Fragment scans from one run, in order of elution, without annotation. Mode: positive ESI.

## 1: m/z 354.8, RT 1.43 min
m/e | 191.1 | 240.8 | 267.2 | 269.0 | 273.6 | 280.2 | 284.7 | 285.7 | 288.0 | 300.7 | 304.1 | 309.1 | 319.0 | 322.5 | 323.6 | 326.0 | 327.0 | 331.0 | 336.3 | 337.1 | 338.0 | 355.1
Abund | 10 | 5 | 7 | 4 | 5 | 5 | 100 | 4 | 5 | 7 | 6 | 10 | 4 | 4 | 5 | 15 | 5 | 20 | 13 | 20 | 5 | 46

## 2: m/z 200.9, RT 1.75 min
m/e | 74.4 | 84.8 | 110.9 | 119.0 | 121.1 | 128.8 | 141.1 | 146.8 | 159.7 | 162.7 | 165.0 | 177.7 | 182.0 | 183.0 | 200.8
Abund | 3 | 3 | 21 | 2 | 3 | 100 | 3 | 13 | 4 | 2 | 7 | 14 | 2 | 36 | 7

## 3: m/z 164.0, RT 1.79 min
m/e | 57.0 | 60.0 | 80.3 | 81.8 | 88.9 | 90.0 | 101.0 | 101.8 | 105.4 | 106.9 | 107.8 | 109.9 | 121.1 | 122.1 | 127.9 | 145.1 | 146.0 | 151.7 | 160.8
Abund | 3 | 9 | 7 | 2 | 16 | 3 | 12 | 2 | 3 | 96 | 5 | 11 | 2 | 9 | 37 | 8 | 100 | 7 | 3

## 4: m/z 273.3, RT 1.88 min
m/e | 94.9 | 105.2 | 107.1 | 165.0 | 173.1 | 178.5 | 181.9 | 189.2 | 194.3 | 196.9 | 200.7 | 201.9 | 214.9 | 231.0 | 243.8 | 244.7 | 249.6 | 251.6 | 255.2 | 258.7 | 263.6 | 273.2
Abund | 33 | 11 | 23 | 12 | 16 | 10 | 17 | 12 | 37 | 31 | 21 | 13 | 28 | 20 | 14 | 95 | 19 | 32 | 100 | 41 | 54 | 60

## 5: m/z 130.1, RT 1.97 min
m/e | 56.9 | 74.0 | 82.8 | 84.6 | 86.9 | 90.2 | 110.9 | 111.9 | 113.1 | 117.3 | 126.9
Abund | 15 | 100 | 3 | 23 | 7 | 9 | 5 | 13 | 6 | 3 | 4

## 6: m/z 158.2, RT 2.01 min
m/e | 46.2 | 80.8 | 84.3 | 97.0 | 102.1 | 105.4 | 106.9 | 110.3 | 111.5 | 113.0 | 124.7 | 129.9 | 131.2 | 139.1 | 140.0 | 140.8 | 146.5 | 147.7 | 150.4 | 153.5 | 154.2 | 158.1
Abund | 2 | 7 | 4 | 10 | 17 | 2 | 100 | 4 | 5 | 3 | 53 | 19 | 3 | 14 | 16 | 40 | 10 | 13 | 5 | 2 | 3 | 12

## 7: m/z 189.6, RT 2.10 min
m/e | 125.9 | 130.1 | 144.1 | 144.9 | 147.4 | 148.6 | 154.0 | 157.9 | 161.1 | 162.0 | 164.2 | 165.6 | 171.0 | 172.1 | 173.1 | 175.0 | 175.7 | 179.0 | 183.8 | 185.1 | 185.9 | 189.9
Abund | 11 | 16 | 100 | 23 | 16 | 7 | 9 | 23 | 19 | 26 | 15 | 35 | 31 | 83 | 12 | 10 | 14 | 29 | 8 | 8 | 27 | 26

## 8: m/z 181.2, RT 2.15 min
m/e | 56.4 | 97.0 | 111.1 | 121.0 | 122.9 | 124.8 | 135.0 | 137.2 | 139.9 | 148.9 | 152.7 | 153.3 | 154.8 | 157.7 | 162.9 | 164.0 | 165.0 | 166.7 | 169.0 | 174.7 | 177.5 | 180.9
Abund | 11 | 15 | 11 | 11 | 32 | 11 | 57 | 22 | 30 | 76 | 22 | 11 | 9 | 36 | 100 | 77 | 47 | 45 | 31 | 12 | 78 | 39

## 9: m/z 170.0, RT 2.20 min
m/e | 108.7 | 123.6 | 124.6 | 125.9 | 144.1 | 145.3 | 145.9 | 146.8 | 151.0 | 152.1 | 152.9 | 157.4 | 158.3 | 160.6 | 161.4 | 162.7 | 163.6 | 165.2 | 166.6 | 167.3 | 168.0 | 170.0
Abund | 46 | 56 | 18 | 47 | 19 | 55 | 77 | 49 | 78 | 100 | 58 | 27 | 74 | 52 | 16 | 24 | 34 | 20 | 34 | 25 | 20 | 31

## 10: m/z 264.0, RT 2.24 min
m/e | 137.1 | 152.1 | 218.4 | 228.0 | 234.2 | 234.9 | 235.7 | 245.1 | 246.2 | 246.9 | 252.1 | 255.5 | 264.1
Abund | 6 | 100 | 4 | 3 | 5 | 7 | 4 | 4 | 4 | 19 | 2 | 3 | 21

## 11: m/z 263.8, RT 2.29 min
m/e | 131.7 | 137.1 | 147.2 | 151.0 | 152.0 | 152.7 | 162.8 | 204.0 | 234.6 | 235.7 | 245.2 | 264.1
Abund | 2 | 3 | 3 | 6 | 100 | 4 | 2 | 2 | 11 | 3 | 6 | 47

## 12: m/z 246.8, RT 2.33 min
m/e | 70.5 | 89.0 | 106.3 | 106.9 | 139.6 | 140.8 | 162.9 | 165.4 | 184.5 | 188.2 | 201.9 | 204.8 | 207.6 | 213.8 | 217.8 | 218.7 | 221.0 | 222.4 | 227.9 | 229.0 | 236.7 | 240.3
Abund | 9 | 10 | 13 | 100 | 7 | 10 | 10 | 7 | 10 | 16 | 9 | 9 | 8 | 12 | 7 | 26 | 7 | 14 | 18 | 23 | 17 | 21

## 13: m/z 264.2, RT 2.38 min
m/e | 106.4 | 137.0 | 150.8 | 152.0 | 208.6 | 224.6 | 234.7 | 241.6 | 245.0 | 246.9 | 254.0 | 258.4 | 264.1
Abund | 2 | 5 | 4 | 82 | 2 | 3 | 4 | 4 | 3 | 100 | 8 | 3 | 14

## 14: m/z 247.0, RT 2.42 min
m/e | 84.5 | 88.9 | 97.8 | 105.7 | 106.9 | 139.9 | 140.8 | 160.9 | 168.9 | 201.0 | 209.9 | 211.0 | 218.0 | 218.7 | 222.5 | 227.9 | 228.9 | 235.3 | 236.3 | 246.9
Abund | 10 | 8 | 4 | 2 | 100 | 7 | 11 | 2 | 5 | 4 | 3 | 8 | 3 | 24 | 4 | 3 | 13 | 5 | 10 | 4

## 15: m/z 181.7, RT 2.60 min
m/e | 56.7 | 95.1 | 109.1 | 123.0 | 134.3 | 135.0 | 136.9 | 139.9 | 153.1 | 153.9 | 158.0 | 159.0 | 163.0 | 163.9 | 165.1 | 167.4 | 168.6 | 169.4 | 175.8 | 177.9 | 179.4 | 182.0
Abund | 8 | 6 | 12 | 11 | 8 | 13 | 24 | 16 | 24 | 10 | 23 | 13 | 48 | 100 | 12 | 26 | 9 | 90 | 7 | 17 | 24 | 8

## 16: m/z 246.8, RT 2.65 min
m/e | 70.6 | 84.9 | 88.9 | 106.0 | 106.9 | 140.9 | 160.6 | 174.0 | 180.2 | 201.2 | 214.0 | 217.7 | 218.7 | 228.0 | 228.8 | 230.1 | 235.7 | 236.4 | 240.4 | 241.8 | 243.6 | 244.4
Abund | 5 | 4 | 9 | 5 | 100 | 6 | 3 | 3 | 11 | 4 | 8 | 6 | 66 | 6 | 13 | 8 | 8 | 25 | 6 | 4 | 5 | 5

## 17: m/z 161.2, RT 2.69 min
m/e | 132.4 | 138.0 | 142.1 | 143.0 | 144.1 | 148.7 | 149.6 | 156.5 | 157.5 | 158.2 | 160.9
Abund | 2 | 2 | 3 | 6 | 8 | 3 | 3 | 3 | 12 | 100 | 27

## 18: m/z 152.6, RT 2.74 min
m/e | 54.9 | 81.2 | 107.9 | 110.6 | 124.1 | 126.0 | 127.8 | 128.8 | 129.7 | 134.0 | 134.8 | 135.9 | 140.0 | 143.6 | 146.4 | 147.4 | 150.2 | 152.8
Abund | 2 | 2 | 9 | 3 | 5 | 2 | 6 | 18 | 10 | 26 | 100 | 2 | 6 | 7 | 11 | 2 | 25 | 29

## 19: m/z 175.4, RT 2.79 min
m/e | 86.5 | 87.1 | 116.1 | 128.8 | 130.2 | 130.8 | 133.5 | 146.3 | 147.9 | 148.8 | 150.9 | 151.7 | 156.2 | 156.9 | 157.9 | 162.5 | 164.7 | 165.7 | 171.4 | 172.3 | 173.8 | 175.2
Abund | 17 | 31 | 9 | 9 | 18 | 25 | 12 | 19 | 100 | 11 | 11 | 18 | 19 | 29 | 11 | 19 | 22 | 43 | 26 | 35 | 21 | 26

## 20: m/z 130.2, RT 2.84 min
m/e | 56.7 | 73.8 | 83.1 | 85.2 | 86.4 | 89.3 | 90.0 | 100.2 | 111.8 | 112.9 | 120.1
Abund | 14 | 100 | 7 | 22 | 4 | 19 | 3 | 4 | 7 | 5 | 7

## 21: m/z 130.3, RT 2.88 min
m/e | 56.0 | 57.1 | 57.9 | 74.1 | 75.1 | 85.1 | 102.9 | 112.9 | 118.6 | 119.8 | 126.1 | 127.7
Abund | 9 | 10 | 3 | 100 | 9 | 8 | 8 | 15 | 8 | 4 | 6 | 11

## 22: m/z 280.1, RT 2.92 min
m/e | 137.0 | 149.1 | 150.1 | 151.1 | 166.0 | 167.1 | 168.1 | 172.9 | 203.8 | 204.7 | 205.8 | 222.9 | 244.4 | 245.1 | 250.6 | 251.9 | 262.3 | 263.1 | 263.8
Abund | 2 | 84 | 3 | 7 | 64 | 79 | 3 | 2 | 14 | 100 | 27 | 16 | 4 | 7 | 5 | 5 | 7 | 5 | 4

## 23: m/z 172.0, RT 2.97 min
m/e | 89.2 | 89.9 | 98.1 | 109.1 | 125.9 | 135.2 | 136.4 | 143.5 | 153.3 | 154.1 | 154.9 | 166.8 | 168.3
Abund | 16 | 5 | 3 | 4 | 19 | 6 | 4 | 27 | 6 | 11 | 100 | 2 | 4

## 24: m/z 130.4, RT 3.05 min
m/e | 40.8 | 57.1 | 72.2 | 73.1 | 73.9 | 75.2 | 85.1 | 86.9 | 89.4 | 103.2 | 112.0 | 113.0
Abund | 4 | 14 | 6 | 5 | 100 | 5 | 13 | 4 | 2 | 11 | 6 | 8

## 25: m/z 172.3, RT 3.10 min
m/e | 89.1 | 111.3 | 125.7 | 128.9 | 143.6 | 153.1 | 154.0 | 154.9 | 160.8 | 166.6 | 168.8
Abund | 14 | 2 | 16 | 3 | 8 | 5 | 10 | 100 | 5 | 3 | 6

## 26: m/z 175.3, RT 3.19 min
m/e | 71.6 | 87.0 | 116.0 | 129.7 | 130.6 | 132.0 | 134.0 | 138.3 | 139.0 | 146.1 | 147.1 | 147.9 | 151.5 | 156.1 | 157.0 | 157.9 | 161.6 | 162.6 | 165.7 | 169.3 | 170.1 | 172.0
Abund | 11 | 46 | 30 | 31 | 60 | 27 | 15 | 13 | 27 | 14 | 22 | 100 | 12 | 26 | 44 | 53 | 24 | 38 | 53 | 16 | 17 | 52

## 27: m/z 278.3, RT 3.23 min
m/e | 151.0 | 166.1 | 278.2
Abund | 5 | 100 | 34

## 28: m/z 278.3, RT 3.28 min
m/e | 151.1 | 166.1 | 167.1 | 260.9 | 278.2
Abund | 6 | 100 | 4 | 3 | 41

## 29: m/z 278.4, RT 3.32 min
m/e | 151.1 | 165.3 | 166.1 | 167.1 | 261.0 | 278.2
Abund | 5 | 2 | 100 | 2 | 3 | 30

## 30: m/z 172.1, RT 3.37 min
m/e | 72.1 | 88.9 | 109.0 | 124.4 | 125.8 | 127.9 | 129.7 | 142.9 | 143.7 | 152.8 | 153.8 | 154.9 | 161.0 | 161.6
Abund | 4 | 16 | 4 | 2 | 25 | 4 | 4 | 10 | 12 | 6 | 8 | 100 | 9 | 4

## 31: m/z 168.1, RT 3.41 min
m/e | 81.0 | 109.2 | 111.0 | 112.1 | 121.0 | 123.9 | 125.1 | 125.9 | 126.9 | 138.1 | 139.9 | 143.5 | 144.7 | 148.9 | 149.8 | 150.9 | 155.1 | 156.0 | 160.3 | 161.6 | 164.2 | 167.8
Abund | 8 | 2 | 19 | 3 | 6 | 3 | 5 | 39 | 14 | 3 | 5 | 36 | 3 | 13 | 28 | 100 | 19 | 8 | 6 | 10 | 20 | 6

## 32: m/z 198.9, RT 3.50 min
m/e | 74.2 | 95.6 | 99.4 | 100.1 | 111.2 | 128.0 | 151.3 | 152.9 | 157.9 | 163.0 | 166.6 | 168.7 | 170.0 | 171.1 | 174.7 | 178.3 | 179.9 | 180.9 | 182.0 | 186.7 | 188.3 | 198.9
Abund | 62 | 9 | 27 | 22 | 9 | 9 | 18 | 24 | 14 | 53 | 8 | 13 | 9 | 19 | 16 | 9 | 21 | 100 | 9 | 8 | 27 | 47

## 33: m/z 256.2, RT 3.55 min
m/e | 93.0 | 183.9 | 197.3 | 198.1 | 199.0 | 207.6 | 211.1 | 213.1 | 214.8 | 219.0 | 227.8 | 231.7 | 232.6 | 235.5 | 237.1 | 238.3 | 239.0 | 243.4 | 245.1 | 249.3 | 250.2 | 256.1
Abund | 15 | 31 | 17 | 16 | 15 | 14 | 20 | 21 | 25 | 26 | 56 | 19 | 23 | 16 | 43 | 83 | 100 | 55 | 64 | 26 | 22 | 97

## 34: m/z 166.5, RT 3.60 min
m/e | 107.0 | 110.4 | 111.1 | 120.2 | 122.1 | 123.8 | 125.1 | 125.9 | 130.9 | 140.0 | 142.1 | 143.6 | 145.5 | 147.9 | 148.8 | 150.1 | 151.2 | 152.1 | 154.5 | 157.7 | 161.5 | 166.7
Abund | 6 | 4 | 19 | 5 | 5 | 9 | 17 | 100 | 12 | 13 | 8 | 96 | 7 | 26 | 82 | 10 | 34 | 4 | 5 | 7 | 24 | 17

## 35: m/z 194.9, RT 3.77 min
m/e | 56.9 | 58.0 | 58.9 | 89.0 | 106.9 | 132.9 | 134.2 | 135.1 | 137.0 | 139.2 | 151.0 | 153.1 | 154.0 | 167.3 | 170.8 | 176.5 | 177.1 | 178.2 | 180.8 | 185.2 | 191.5 | 194.9
Abund | 8 | 16 | 10 | 80 | 18 | 100 | 13 | 87 | 9 | 8 | 18 | 11 | 15 | 10 | 10 | 63 | 67 | 10 | 12 | 14 | 21 | 15

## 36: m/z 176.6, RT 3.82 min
m/e | 86.8 | 101.6 | 121.4 | 130.8 | 132.9 | 134.0 | 134.9 | 146.1 | 146.8 | 148.0 | 148.9 | 150.4 | 157.8 | 158.9 | 163.9 | 164.9 | 165.7 | 166.7 | 170.8 | 171.9 | 173.6 | 176.7
Abund | 3 | 4 | 7 | 33 | 3 | 4 | 4 | 8 | 4 | 31 | 50 | 5 | 100 | 26 | 11 | 10 | 23 | 16 | 7 | 10 | 5 | 16

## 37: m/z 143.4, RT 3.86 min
m/e | 57.1 | 74.3 | 83.0 | 85.1 | 86.2 | 88.1 | 98.1 | 99.0 | 100.1 | 102.1 | 106.9 | 112.1 | 114.8 | 115.7 | 119.6 | 124.0 | 124.9 | 125.9 | 126.9 | 130.8 | 137.7 | 140.1
Abund | 17 | 26 | 11 | 76 | 27 | 62 | 31 | 11 | 9 | 31 | 8 | 10 | 21 | 28 | 64 | 12 | 100 | 64 | 20 | 7 | 14 | 40

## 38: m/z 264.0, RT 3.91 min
m/e | 93.3 | 137.0 | 151.2 | 152.1 | 217.0 | 234.9 | 245.2 | 246.9 | 264.2
Abund | 2 | 4 | 5 | 100 | 2 | 4 | 6 | 13 | 32

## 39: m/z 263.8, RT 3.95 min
m/e | 137.0 | 151.4 | 152.1 | 222.0 | 234.7 | 239.3 | 242.1 | 246.5 | 247.1 | 248.5 | 264.1
Abund | 17 | 13 | 100 | 5 | 11 | 4 | 2 | 5 | 10 | 2 | 46

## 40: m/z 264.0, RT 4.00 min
m/e | 137.1 | 151.3 | 152.1 | 219.0 | 234.6 | 236.0 | 244.7 | 245.9 | 246.9 | 264.2
Abund | 6 | 10 | 100 | 7 | 5 | 2 | 3 | 2 | 15 | 27

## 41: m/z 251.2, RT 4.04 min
m/e | 98.2 | 133.1 | 138.1 | 149.0 | 173.3 | 175.8 | 186.7 | 190.8 | 196.2 | 204.1 | 205.0 | 206.0 | 221.7 | 222.8 | 223.4 | 230.8 | 233.0 | 240.7 | 244.6 | 248.9 | 249.7 | 251.2
Abund | 3 | 4 | 17 | 9 | 5 | 4 | 9 | 7 | 4 | 8 | 5 | 100 | 5 | 8 | 15 | 6 | 16 | 14 | 3 | 4 | 10 | 3

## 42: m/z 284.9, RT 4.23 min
m/e | 202.8 | 212.7 | 219.9 | 221.1 | 238.3 | 239.0 | 239.9 | 242.8 | 253.1 | 256.1 | 256.7 | 257.9 | 258.7 | 260.9 | 266.2 | 267.0 | 268.6 | 270.9 | 273.0 | 273.8 | 279.8 | 285.1
Abund | 9 | 3 | 4 | 5 | 10 | 100 | 13 | 3 | 5 | 13 | 16 | 4 | 2 | 2 | 3 | 12 | 2 | 2 | 6 | 3 | 10 | 8

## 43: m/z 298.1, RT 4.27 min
m/e | 132.1 | 161.0 | 169.1 | 215.0 | 243.2 | 250.6 | 251.9 | 253.0 | 262.0 | 262.9 | 267.2 | 268.5 | 269.8 | 271.1 | 274.4 | 279.1 | 280.1 | 281.0 | 287.5 | 291.3 | 292.5 | 297.8
Abund | 7 | 9 | 9 | 13 | 10 | 10 | 15 | 63 | 11 | 43 | 8 | 24 | 17 | 12 | 13 | 29 | 100 | 43 | 47 | 8 | 26 | 12

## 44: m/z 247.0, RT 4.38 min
m/e | 85.0 | 88.8 | 98.7 | 106.0 | 106.9 | 139.5 | 140.1 | 140.7 | 174.9 | 211.2 | 217.5 | 219.1 | 220.8 | 228.0 | 228.9 | 230.5 | 236.1 | 236.7 | 239.9 | 240.8 | 242.9 | 243.6
Abund | 14 | 4 | 5 | 10 | 100 | 3 | 9 | 6 | 8 | 4 | 3 | 12 | 4 | 5 | 8 | 5 | 6 | 4 | 4 | 5 | 6 | 3

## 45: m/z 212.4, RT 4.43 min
m/e | 80.0 | 114.2 | 128.0 | 128.9 | 142.0 | 143.1 | 157.3 | 159.3 | 168.6 | 170.9 | 176.3 | 177.0 | 185.9 | 190.3 | 193.9 | 195.0 | 198.1 | 203.6 | 204.3 | 208.0 | 208.9 | 212.4
Abund | 5 | 5 | 4 | 5 | 10 | 7 | 5 | 4 | 13 | 11 | 8 | 6 | 5 | 4 | 36 | 100 | 4 | 12 | 8 | 14 | 5 | 6

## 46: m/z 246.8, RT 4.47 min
m/e | 85.0 | 104.1 | 106.2 | 106.9 | 131.0 | 147.9 | 158.9 | 184.4 | 187.7 | 201.7 | 203.9 | 210.6 | 218.1 | 218.9 | 220.4 | 227.9 | 229.0 | 235.2 | 235.9 | 236.5 | 237.8 | 246.6
Abund | 9 | 7 | 14 | 100 | 6 | 9 | 9 | 10 | 6 | 13 | 7 | 21 | 30 | 29 | 7 | 22 | 56 | 6 | 14 | 10 | 20 | 14

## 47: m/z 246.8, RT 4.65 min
m/e | 89.0 | 103.9 | 106.8 | 130.9 | 140.5 | 143.2 | 160.9 | 170.8 | 182.3 | 191.7 | 200.9 | 211.0 | 212.9 | 217.4 | 218.8 | 228.2 | 228.9 | 230.8 | 233.2 | 233.9 | 235.2 | 242.0
Abund | 16 | 8 | 100 | 8 | 36 | 12 | 7 | 7 | 7 | 6 | 9 | 18 | 12 | 19 | 11 | 9 | 22 | 9 | 10 | 7 | 6 | 6

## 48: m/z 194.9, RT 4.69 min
m/e | 58.2 | 88.9 | 98.7 | 106.9 | 111.0 | 116.8 | 124.4 | 131.1 | 132.9 | 135.1 | 148.8 | 150.4 | 151.1 | 152.6 | 153.3 | 171.7 | 175.8 | 176.9 | 178.1 | 185.3 | 188.4 | 194.9
Abund | 17 | 36 | 7 | 15 | 5 | 10 | 12 | 11 | 65 | 100 | 15 | 12 | 23 | 4 | 10 | 14 | 5 | 61 | 7 | 13 | 7 | 6

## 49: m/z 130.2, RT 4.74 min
m/e | 56.9 | 58.9 | 74.0 | 75.3 | 85.1 | 86.1 | 99.6 | 110.7 | 112.9
Abund | 24 | 3 | 100 | 11 | 8 | 4 | 3 | 3 | 11

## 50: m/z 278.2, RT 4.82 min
m/e | 151.2 | 165.5 | 166.1 | 278.1
Abund | 6 | 8 | 100 | 52

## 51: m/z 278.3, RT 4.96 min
m/e | 151.2 | 166.1 | 167.2 | 278.2
Abund | 5 | 100 | 4 | 47

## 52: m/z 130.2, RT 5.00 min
m/e | 41.1 | 56.8 | 60.0 | 72.1 | 73.4 | 74.0 | 75.3 | 83.8 | 85.1 | 112.0 | 112.7 | 125.5
Abund | 3 | 8 | 4 | 2 | 16 | 100 | 3 | 10 | 7 | 9 | 5 | 3

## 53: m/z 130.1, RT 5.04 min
m/e | 56.9 | 59.1 | 71.0 | 72.3 | 74.0 | 84.3 | 85.0 | 86.2 | 88.1 | 112.0 | 113.1 | 118.3 | 125.9 | 127.8
Abund | 16 | 7 | 10 | 10 | 100 | 3 | 7 | 13 | 5 | 4 | 10 | 6 | 6 | 4

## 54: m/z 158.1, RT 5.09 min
m/e | 72.0 | 84.0 | 84.9 | 87.4 | 88.1 | 96.9 | 99.1 | 102.2 | 106.9 | 111.3 | 113.4 | 114.1 | 116.0 | 124.7 | 127.2 | 129.9 | 139.7 | 140.8 | 145.0 | 153.9 | 154.6 | 155.8
Abund | 5 | 10 | 20 | 15 | 12 | 10 | 23 | 17 | 28 | 4 | 7 | 32 | 10 | 12 | 9 | 15 | 20 | 100 | 10 | 8 | 4 | 7

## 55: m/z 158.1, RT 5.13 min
m/e | 70.5 | 72.2 | 84.2 | 85.1 | 86.0 | 87.0 | 87.9 | 96.9 | 99.1 | 102.0 | 102.9 | 106.9 | 113.9 | 117.2 | 122.8 | 124.8 | 129.1 | 129.9 | 139.3 | 140.5 | 141.1 | 145.0
Abund | 16 | 7 | 29 | 52 | 25 | 52 | 42 | 8 | 26 | 18 | 7 | 44 | 32 | 11 | 9 | 28 | 8 | 10 | 27 | 100 | 28 | 21

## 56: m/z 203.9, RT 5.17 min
m/e | 71.3 | 83.0 | 122.0 | 129.3 | 143.3 | 144.0 | 147.3 | 157.0 | 157.9 | 161.2 | 162.0 | 162.9 | 174.6 | 175.9 | 180.0 | 180.8 | 184.8 | 186.0 | 186.9 | 191.6 | 200.6 | 203.9
Abund | 23 | 52 | 33 | 19 | 25 | 17 | 22 | 37 | 93 | 20 | 42 | 28 | 100 | 57 | 28 | 47 | 58 | 57 | 44 | 81 | 80 | 66

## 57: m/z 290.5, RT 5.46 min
m/e | 130.5 | 190.9 | 205.2 | 217.9 | 220.0 | 228.0 | 234.1 | 235.4 | 236.4 | 244.2 | 247.0 | 258.9 | 260.9 | 261.7 | 263.0 | 266.6 | 272.1 | 273.1 | 276.7 | 278.5 | 279.4 | 287.1
Abund | 16 | 19 | 24 | 100 | 16 | 24 | 17 | 58 | 14 | 21 | 16 | 16 | 18 | 59 | 15 | 39 | 23 | 21 | 17 | 21 | 51 | 20

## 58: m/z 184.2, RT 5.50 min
m/e | 86.0 | 96.8 | 97.9 | 99.1 | 114.0 | 118.7 | 123.2 | 125.0 | 140.8 | 149.1 | 151.1 | 153.9 | 154.7 | 156.1 | 159.2 | 160.5 | 164.9 | 166.0 | 167.0 | 174.9 | 178.7 | 180.7
Abund | 15 | 10 | 10 | 31 | 100 | 16 | 15 | 10 | 32 | 23 | 20 | 14 | 12 | 16 | 11 | 22 | 40 | 54 | 19 | 9 | 10 | 15

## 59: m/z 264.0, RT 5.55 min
m/e | 137.1 | 151.4 | 152.1 | 182.4 | 190.8 | 191.8 | 217.8 | 233.0 | 244.7 | 246.3 | 247.0 | 257.7 | 264.1
Abund | 12 | 10 | 100 | 2 | 3 | 2 | 5 | 4 | 4 | 3 | 9 | 3 | 37

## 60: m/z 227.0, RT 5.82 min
m/e | 100.1 | 109.0 | 142.2 | 153.8 | 156.0 | 157.2 | 169.0 | 171.8 | 182.1 | 184.9 | 198.4 | 201.0 | 201.9 | 202.7 | 208.5 | 209.1 | 210.1 | 214.3 | 215.4 | 216.4 | 220.6 | 225.5
Abund | 10 | 10 | 10 | 11 | 12 | 19 | 15 | 20 | 16 | 17 | 27 | 10 | 8 | 12 | 43 | 100 | 27 | 11 | 19 | 25 | 11 | 19

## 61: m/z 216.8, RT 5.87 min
m/e | 97.5 | 130.9 | 142.9 | 144.0 | 160.0 | 161.3 | 161.9 | 164.9 | 171.0 | 172.0 | 175.2 | 179.5 | 187.6 | 188.4 | 189.0 | 190.7 | 192.7 | 196.4 | 199.0 | 201.8 | 205.9 | 217.2
Abund | 8 | 7 | 10 | 15 | 40 | 22 | 9 | 16 | 31 | 100 | 23 | 20 | 8 | 13 | 12 | 7 | 34 | 21 | 55 | 14 | 9 | 28

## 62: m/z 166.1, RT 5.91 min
m/e | 85.7 | 95.1 | 96.2 | 107.2 | 109.2 | 119.1 | 120.2 | 122.0 | 123.0 | 136.7 | 145.7 | 146.6 | 148.1 | 148.9 | 150.4 | 151.2 | 153.9 | 154.6 | 157.8 | 160.0 | 161.5 | 165.8
Abund | 5 | 4 | 6 | 11 | 5 | 6 | 20 | 22 | 19 | 4 | 4 | 7 | 63 | 100 | 18 | 68 | 22 | 22 | 10 | 5 | 6 | 46

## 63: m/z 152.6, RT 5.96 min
m/e | 89.3 | 92.4 | 97.2 | 107.0 | 111.9 | 124.1 | 125.9 | 127.3 | 128.7 | 129.7 | 133.4 | 134.1 | 134.9 | 136.1 | 138.6 | 140.4 | 143.0 | 144.4 | 146.7 | 147.8 | 149.7 | 152.9
Abund | 8 | 7 | 13 | 15 | 11 | 9 | 15 | 11 | 30 | 39 | 7 | 29 | 100 | 13 | 7 | 8 | 13 | 12 | 10 | 21 | 10 | 15

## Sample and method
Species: Synalissa symphorea
MS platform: Ion Trap LC/MS Thermo
Preparation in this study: Total lichen extract; LC-MS on a Thermo ion trap, positive ion mode.
Method: ion trap LC-MS, positive mode
Material: lichen total extract
Data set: synalissa Extract positive mode
